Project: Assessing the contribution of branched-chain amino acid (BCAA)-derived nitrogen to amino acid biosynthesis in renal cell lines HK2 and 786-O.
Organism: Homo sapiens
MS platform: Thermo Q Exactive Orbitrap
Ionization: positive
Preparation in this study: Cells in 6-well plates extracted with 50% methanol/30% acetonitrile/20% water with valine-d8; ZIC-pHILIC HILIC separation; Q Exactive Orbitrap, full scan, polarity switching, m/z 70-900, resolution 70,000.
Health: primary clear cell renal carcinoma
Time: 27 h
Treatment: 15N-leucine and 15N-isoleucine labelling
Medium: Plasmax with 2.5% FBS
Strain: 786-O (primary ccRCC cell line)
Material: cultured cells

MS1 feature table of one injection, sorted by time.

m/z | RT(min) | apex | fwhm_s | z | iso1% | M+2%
190.070 | 5.48 | 3.0e5 | 20 | - | - | -
128.953 | 5.50 | 8.0e5 | 62 | - | - | -
295.149 | 5.50 | 7.8e5 | 27 | - | - | -
351.159 | 5.50 | 3.3e5 | 18 | - | - | -
134.081 | 5.52 | 2.8e6 | 14 | - | - | -
219.133 | 5.52 | 1.6e6 | 78 | - | - | -
334.252 | 5.52 | 1.4e6 | 53 | 1 | 11 | -
128.143 | 5.52 | 1.0e6 | 8 | - | - | -
153.138 | 5.52 | 9.4e5 | 8 | - | - | -
139.018 | 5.52 | 5.3e5 | 15 | - | - | -
105.074 | 5.52 | 4.3e5 | 27 | - | - | -
239.148 | 5.52 | 2.8e5 | 9 | - | - | -
339.175 | 5.52 | 2.5e5 | 16 | - | - | -
146.980 | 5.54 | 3.3e6 | 29 | - | - | -
196.117 | 5.54 | 2.4e6 | 30 | 1 | 7 | -
129.119 | 5.54 | 6.2e5 | 11 | - | - | -
114.091 | 5.56 | 2.3e6 | 5 | - | - | -
129.098 | 5.56 | 1.1e6 | 6 | - | - | -
134.117 | 5.56 | 5.3e5 | 32 | - | - | -
167.128 | 5.58 | 1.0e6 | 40 | 2 | 15 | -
193.118 | 5.58 | 5.6e5 | 19 | - | - | -
570.455 | 5.58 | 3.0e5 | 17 | - | - | -
207.159 | 5.58 | 2.7e5 | 9 | - | - | -
161.100 | 5.63 | 7.7e5 | 35 | - | - | -
180.111 | 5.63 | 2.8e5 | 11 | - | - | -
134.081 | 5.65 | 3.0e6 | 32 | 1 | 7 | -
190.191 | 5.65 | 8.1e5 | 21 | - | - | -
90.054 | 5.65 | 3.9e5 | 6 | - | - | -
218.186 | 5.65 | 2.8e5 | 6 | - | - | -
235.128 | 5.65 | 2.7e5 | 33 | - | - | -
80.131 | 5.67 | 2.8e6 | 8 | - | - | -
83.060 | 5.67 | 2.7e6 | 29 | - | - | -
128.143 | 5.67 | 1.3e6 | 14 | - | - | -
279.158 | 5.67 | 4.1e5 | 38 | - | - | -
378.198 | 5.67 | 3.0e5 | 15 | - | - | -
114.091 | 5.69 | 2.5e6 | 15 | - | - | -
100.075 | 5.69 | 8.6e5 | 26 | - | - | -
157.169 | 5.69 | 5.4e5 | 85 | - | - | -
292.186 | 5.71 | 4.7e5 | 6 | - | - | -
270.080 | 5.71 | 3.5e5 | 16 | - | - | -
166.130 | 5.73 | 2.9e6 | 13 | 1 | 8 | -
377.194 | 5.73 | 1.7e6 | 24 | - | - | -
166.049 | 5.73 | 1.3e6 | 20 | - | - | -
166.118 | 5.73 | 1.1e6 | 16 | - | - | -
171.050 | 5.73 | 4.0e5 | 8 | - | - | -
332.185 | 5.73 | 3.6e5 | 21 | - | - | -
263.159 | 5.73 | 3.4e5 | 24 | - | - | -
262.175 | 5.73 | 3.1e5 | 23 | - | - | -
269.055 | 5.73 | 2.5e5 | 13 | - | - | -
166.128 | 5.75 | 2.6e6 | 16 | 1 | 9 | -
359.183 | 5.75 | 8.3e5 | 16 | - | - | -
98.984 | 5.75 | 6.3e5 | 27 | - | - | -
139.017 | 5.75 | 5.3e5 | 13 | - | - | -
363.259 | 5.75 | 4.1e5 | 32 | - | - | -
452.136 | 5.75 | 3.1e5 | 6 | - | - | -
339.192 | 5.75 | 2.9e5 | 10 | - | - | -
167.104 | 5.77 | 2.5e6 | 20 | - | - | -
166.165 | 5.77 | 1.6e6 | 11 | - | - | -
130.086 | 5.77 | 9.9e5 | 30 | - | - | -
166.121 | 5.77 | 9.7e5 | 16 | - | - | -
166.091 | 5.77 | 7.4e5 | 8 | - | - | -
175.071 | 5.77 | 5.5e5 | 25 | - | - | -
444.086 | 5.77 | 3.0e5 | 8 | - | - | -
225.232 | 5.77 | 2.7e5 | 6 | - | - | -
380.336 | 5.77 | 2.4e5 | 10 | - | - | -
244.084 | 5.79 | 2.3e6 | 24 | - | - | -
166.086 | 5.79 | 1.8e6 | 10 | 1 | 6 | -
135.101 | 5.79 | 1.0e6 | 388 | - | - | -
166.125 | 5.79 | 9.5e5 | 10 | - | - | -
309.165 | 5.79 | 7.5e5 | 20 | 1 | 16 | -
192.103 | 5.79 | 4.5e5 | 18 | - | - | -
166.078 | 5.81 | 6.7e5 | 16 | - | - | -
278.170 | 5.81 | 4.7e5 | 19 | - | - | -
202.154 | 5.81 | 3.1e5 | 19 | - | - | -
166.138 | 5.81 | 2.9e5 | 8 | - | - | -
119.083 | 5.83 | 1.5e6 | 25 | - | - | -
249.191 | 5.83 | 7.4e5 | 29 | - | - | -
98.984 | 5.83 | 6.0e5 | 29 | - | - | -
309.156 | 5.85 | 2.1e6 | 24 | 1 | 14 | -
167.162 | 5.85 | 9.2e5 | 18 | - | - | -
261.120 | 5.85 | 7.0e5 | 19 | - | - | -
198.123 | 5.85 | 4.3e5 | 19 | - | - | -
276.195 | 5.85 | 3.7e5 | 21 | - | - | -
287.126 | 5.85 | 3.1e5 | 14 | - | - | -
180.159 | 5.85 | 2.9e5 | 47 | - | - | -
79.124 | 5.85 | 2.7e5 | 6 | - | - | -
125.130 | 5.88 | 1.3e6 | 19 | - | - | -
141.113 | 5.88 | 1.1e6 | 174 | 1 | 6 | -
227.086 | 5.88 | 6.2e5 | 16 | - | - | -
357.237 | 5.88 | 5.2e5 | 16 | - | - | -
356.217 | 5.88 | 4.4e5 | 16 | - | - | -
322.196 | 5.88 | 4.0e5 | 13 | - | - | -
159.112 | 5.88 | 3.7e5 | 16 | - | - | -
232.190 | 5.88 | 3.2e5 | 16 | - | - | -
206.102 | 5.88 | 3.1e5 | 25 | - | - | -
137.610 | 5.88 | 2.9e5 | 8 | - | - | -
114.091 | 5.90 | 2.5e6 | 40 | - | - | -
166.166 | 5.90 | 7.6e5 | 9 | - | - | -
364.267 | 5.90 | 7.5e5 | 14 | - | - | -
288.252 | 5.90 | 7.5e5 | 61 | - | - | -
